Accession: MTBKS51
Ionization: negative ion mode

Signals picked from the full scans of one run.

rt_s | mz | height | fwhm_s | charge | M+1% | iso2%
587 | 103.917 | 1.5e1 | 3 | - | - | -
587 | 187.858 | 9.1e0 | 3 | - | - | -
587 | 157.861 | 6.0e0 | 4 | - | - | -
587 | 126.887 | 5.1e0 | 10 | - | - | -
587 | 159.865 | 1.0e1 | 5 | - | - | -
587 | 135.902 | 9.1e0 | 10 | - | - | -
587 | 146.892 | 8.6e0 | 4 | - | - | -
588 | 127.870 | 2.1e1 | 7 | - | - | -
588 | 162.984 | 1.2e1 | 4 | - | - | -
588 | 141.869 | 7.1e0 | 7 | - | - | -
589 | 173.873 | 2.1e1 | 7 | - | - | -
589 | 217.862 | 1.6e1 | 6 | - | - | -
590 | 272.788 | 1.2e1 | 6 | - | - | -
590 | 206.975 | 1.3e1 | 10 | - | - | -
591 | 368.982 | 2.3e1 | 5 | - | - | -
591 | 168.991 | 1.0e1 | 4 | - | - | -
591 | 190.927 | 8.1e0 | 5 | - | - | -
591 | 378.773 | 7.1e0 | 4 | - | - | -
591 | 103.921 | 1.7e1 | 8 | - | - | -
591 | 188.854 | 1.1e1 | 5 | - | - | -
593 | 127.941 | 6.1e0 | 4 | - | - | -
593 | 161.862 | 8.8e0 | 4 | - | - | -
593 | 143.991 | 3.0e0 | 6 | - | - | -
594 | 125.930 | 1.7e1 | 6 | - | - | -
594 | 134.985 | 8.1e0 | 6 | - | - | -
594 | 141.871 | 6.1e0 | 6 | - | - | -
594 | 406.274 | 5.5e0 | 3 | - | - | -
594 | 217.857 | 1.3e1 | 3 | - | - | -
595 | 145.934 | 1.3e1 | 8 | - | - | -
595 | 262.863 | 1.1e1 | 6 | - | - | -
596 | 125.875 | 2.9e1 | 26 | - | - | -
596 | 118.929 | 1.4e1 | 5 | - | - | -
597 | 187.852 | 1.1e1 | 4 | - | - | -
597 | 112.984 | 1.0e1 | 4 | - | - | -
597 | 143.991 | 3.0e0 | 6 | - | - | -
598 | 127.869 | 2.2e1 | 9 | - | - | -
598 | 531.293 | 1.2e1 | 3 | - | - | -
598 | 114.933 | 1.2e1 | 5 | - | - | -
599 | 144.919 | 1.4e1 | 4 | - | - | -
599 | 262.857 | 1.3e1 | 2 | - | - | -
599 | 199.855 | 1.2e1 | 7 | - | - | -
599 | 157.862 | 5.1e0 | 7 | - | - | -
599 | 160.842 | 1.0e1 | 3 | - | - | -
599 | 136.895 | 9.9e0 | 10 | - | - | -
599 | 183.017 | 8.0e0 | 5 | - | - | -
599 | 146.904 | 7.1e0 | 6 | - | - | -
599 | 118.997 | 6.7e0 | 4 | - | - | -
599 | 130.895 | 3.0e0 | 3 | - | - | -
600 | 127.873 | 2.1e1 | 9 | - | - | -
600 | 162.841 | 1.2e1 | 11 | - | - | -
600 | 170.827 | 1.1e1 | 5 | - | - | -
600 | 352.855 | 9.1e0 | 5 | - | - | -
600 | 197.811 | 6.1e0 | 5 | - | - | -
601 | 405.269 | 2.2e1 | 6 | - | - | -
601 | 423.255 | 6.1e0 | 6 | - | - | -
601 | 151.884 | 4.9e0 | 3 | - | - | -
601 | 134.894 | 2.0e1 | 5 | - | - | -
601 | 146.944 | 1.6e1 | 6 | - | - | -
601 | 134.988 | 1.3e1 | 10 | - | - | -
601 | 122.888 | 5.1e0 | 3 | - | - | -
601 | 203.852 | 4.1e0 | 6 | - | - | -
602 | 100.932 | 3.9e1 | 17 | - | - | -
602 | 216.856 | 9.3e0 | 3 | - | - | -
602 | 129.871 | 6.7e0 | 3 | - | - | -
602 | 128.924 | 4.1e0 | 6 | - | - | -
602 | 129.929 | 3.0e0 | 3 | - | - | -
603 | 218.870 | 1.2e1 | 5 | - | - | -
603 | 216.859 | 9.1e0 | 6 | - | - | -
604 | 485.279 | 1.6e1 | 5 | - | - | -
604 | 159.870 | 1.2e1 | 4 | - | - | -
604 | 584.180 | 3.0e0 | 5 | - | - | -
604 | 114.938 | 1.3e1 | 6 | - | - | -
604 | 135.900 | 1.0e1 | 5 | - | - | -
604 | 170.833 | 7.3e0 | 5 | - | - | -
605 | 675.357 | 2.3e1 | 5 | 1 | 35 | -
605 | 118.932 | 1.3e1 | 3 | - | - | -
605 | 141.876 | 4.1e0 | 4 | - | - | -
605 | 162.980 | 1.2e1 | 7 | - | - | -
605 | 379.772 | 5.1e0 | 5 | - | - | -
606 | 112.986 | 1.0e1 | 6 | - | - | -
607 | 160.847 | 1.1e1 | 6 | - | - | -
607 | 216.851 | 7.3e0 | 4 | - | - | -
607 | 170.837 | 9.0e0 | 3 | - | - | -
607 | 118.992 | 7.1e0 | 7 | - | - | -
608 | 190.931 | 6.1e0 | 5 | - | - | -
608 | 126.882 | 4.1e0 | 5 | - | - | -
608 | 675.363 | 2.4e1 | 4 | - | - | -
608 | 190.935 | 6.4e0 | 7 | - | - | -
608 | 130.883 | 3.0e0 | 5 | - | - | -
609 | 125.928 | 2.1e1 | 18 | - | - | -
609 | 162.838 | 1.4e1 | 6 | - | - | -
609 | 405.276 | 2.2e1 | 5 | - | - | -
609 | 174.880 | 1.2e1 | 4 | - | - | -
609 | 272.793 | 1.2e1 | 6 | - | - | -
609 | 130.893 | 5.1e0 | 6 | - | - | -
610 | 368.990 | 6.1e0 | 5 | - | - | -
611 | 137.898 | 6.1e0 | 4 | - | - | -
611 | 100.935 | 3.4e1 | 12 | - | - | -
611 | 172.865 | 1.4e1 | 6 | - | - | -
611 | 134.990 | 8.1e0 | 2 | - | - | -
611 | 170.869 | 6.8e0 | 4 | - | - | -
612 | 137.009 | 2.9e1 | 33 | - | - | -
612 | 102.949 | 3.2e1 | 37 | - | - | -
612 | 199.855 | 1.9e1 | 4 | - | - | -
613 | 100.931 | 3.3e1 | 6 | - | - | -
613 | 676.375 | 4.1e0 | 3 | - | - | -
614 | 103.922 | 2.0e1 | 14 | - | - | -
614 | 206.973 | 1.4e1 | 6 | - | - | -
614 | 209.837 | 6.1e0 | 5 | - | - | -
614 | 170.838 | 7.1e0 | 4 | - | - | -
614 | 126.936 | 3.0e0 | 6 | - | - | -
615 | 102.950 | 3.3e1 | 26 | - | - | -
616 | 339.203 | 1.4e1 | 6 | - | - | -
616 | 207.839 | 9.1e0 | 6 | - | - | -
617 | 134.989 | 1.1e1 | 3 | - | - | -
617 | 675.359 | 1.0e1 | 5 | - | - | -
617 | 183.014 | 9.1e0 | 10 | - | - | -
617 | 178.982 | 7.7e0 | 8 | - | - | -
617 | 130.883 | 4.1e0 | 6 | - | - | -
618 | 125.874 | 3.0e1 | 4 | - | - | -
618 | 485.283 | 1.6e1 | 3 | - | - | -
619 | 405.276 | 2.5e1 | 5 | - | - | -
619 | 146.939 | 1.8e1 | 7 | - | - | -
619 | 101.932 | 1.3e1 | 4 | - | - | -
619 | 134.989 | 1.1e1 | 3 | - | - | -
620 | 125.930 | 2.1e1 | 7 | - | - | -
620 | 144.924 | 2.0e1 | 8 | - | - | -
620 | 118.930 | 1.5e1 | 5 | - | - | -
620 | 187.847 | 1.3e1 | 6 | - | - | -
620 | 160.847 | 8.9e0 | 8 | - | - | -
620 | 180.863 | 5.3e0 | 5 | - | - | -
621 | 127.872 | 2.2e1 | 8 | - | - | -
621 | 339.197 | 9.0e0 | 3 | - | - | -
621 | 104.925 | 7.1e0 | 5 | - | - | -
623 | 165.898 | 5.1e0 | 4 | - | - | -
623 | 202.930 | 4.1e0 | 6 | - | - | -
623 | 208.824 | 3.0e0 | 4 | - | - | -
623 | 137.010 | 2.7e1 | 12 | - | - | -
624 | 378.777 | 8.1e0 | 7 | - | - | -
625 | 200.857 | 1.1e1 | 6 | - | - | -
625 | 128.876 | 4.1e0 | 5 | - | - | -
625 | 405.273 | 2.1e1 | 5 | - | - | -
625 | 206.975 | 1.7e1 | 7 | - | - | -
626 | 134.988 | 7.5e0 | 7 | - | - | -
627 | 262.854 | 1.2e1 | 4 | - | - | -
627 | 112.984 | 7.1e0 | 5 | - | - | -
627 | 143.867 | 6.1e0 | 4 | - | - | -
627 | 137.013 | 3.2e1 | 4 | - | - | -
627 | 127.872 | 2.3e1 | 8 | - | - | -
627 | 163.875 | 7.8e0 | 4 | - | - | -
628 | 125.926 | 2.1e1 | 11 | - | - | -
628 | 352.854 | 6.1e0 | 6 | - | - | -
628 | 141.868 | 5.2e0 | 8 | - | - | -
628 | 207.839 | 9.1e0 | 5 | - | - | -
628 | 198.874 | 7.1e0 | 5 | - | - | -
628 | 119.001 | 7.1e0 | 4 | - | - | -
628 | 215.862 | 6.5e0 | 5 | - | - | -
629 | 145.930 | 1.7e1 | 15 | - | - | -
629 | 265.148 | 1.3e1 | 5 | - | - | -
629 | 137.008 | 2.7e1 | 9 | - | - | -
629 | 162.978 | 1.0e1 | 8 | - | - | -
630 | 217.863 | 1.2e1 | 6 | - | - | -
630 | 216.857 | 1.1e1 | 5 | - | - | -
630 | 172.874 | 1.1e1 | 4 | - | - | -
630 | 262.865 | 1.0e1 | 5 | - | - | -
631 | 125.930 | 2.0e1 | 3 | - | - | -
631 | 114.939 | 1.4e1 | 3 | - | - | -
632 | 160.843 | 1.3e1 | 7 | - | - | -
632 | 197.859 | 4.1e0 | 6 | - | - | -
632 | 218.983 | 4.1e0 | 4 | - | - | -
632 | 188.854 | 1.0e1 | 3 | - | - | -
633 | 418.973 | 1.0e1 | 5 | - | - | -
633 | 153.879 | 7.1e0 | 6 | - | - | -
634 | 174.877 | 1.4e1 | 5 | - | - | -
634 | 125.876 | 3.1e1 | 8 | - | - | -
634 | 265.154 | 1.3e1 | 4 | - | - | -
634 | 262.869 | 1.2e1 | 4 | - | - | -
634 | 129.866 | 4.1e0 | 3 | - | - | -
635 | 161.866 | 1.3e1 | 4 | - | - | -
635 | 307.857 | 5.1e0 | 7 | - | - | -
635 | 173.876 | 1.7e1 | 3 | - | - | -
635 | 197.808 | 9.1e0 | 3 | - | - | -
635 | 188.883 | 7.1e0 | 4 | - | - | -
636 | 123.900 | 6.1e0 | 4 | - | - | -
636 | 117.928 | 2.6e1 | 2 | - | - | -
636 | 136.897 | 1.7e1 | 7 | - | - | -
636 | 103.921 | 1.4e1 | 9 | - | - | -
636 | 183.016 | 1.4e1 | 8 | - | - | -
637 | 135.901 | 1.1e1 | 7 | - | - | -
637 | 423.277 | 6.1e0 | 3 | - | - | -
637 | 190.869 | 6.4e0 | 4 | - | - | -
638 | 146.938 | 2.2e1 | 3 | - | - | -
638 | 144.926 | 1.5e1 | 8 | - | - | -
638 | 241.794 | 5.1e0 | 4 | - | - | -
638 | 209.835 | 4.1e0 | 3 | - | - | -
638 | 141.868 | 9.1e0 | 6 | - | - | -
638 | 195.813 | 8.4e0 | 4 | - | - | -
638 | 273.793 | 8.1e0 | 6 | - | - | -
638 | 118.992 | 6.1e0 | 4 | - | - | -
639 | 137.011 | 3.0e1 | 20 | - | - | -
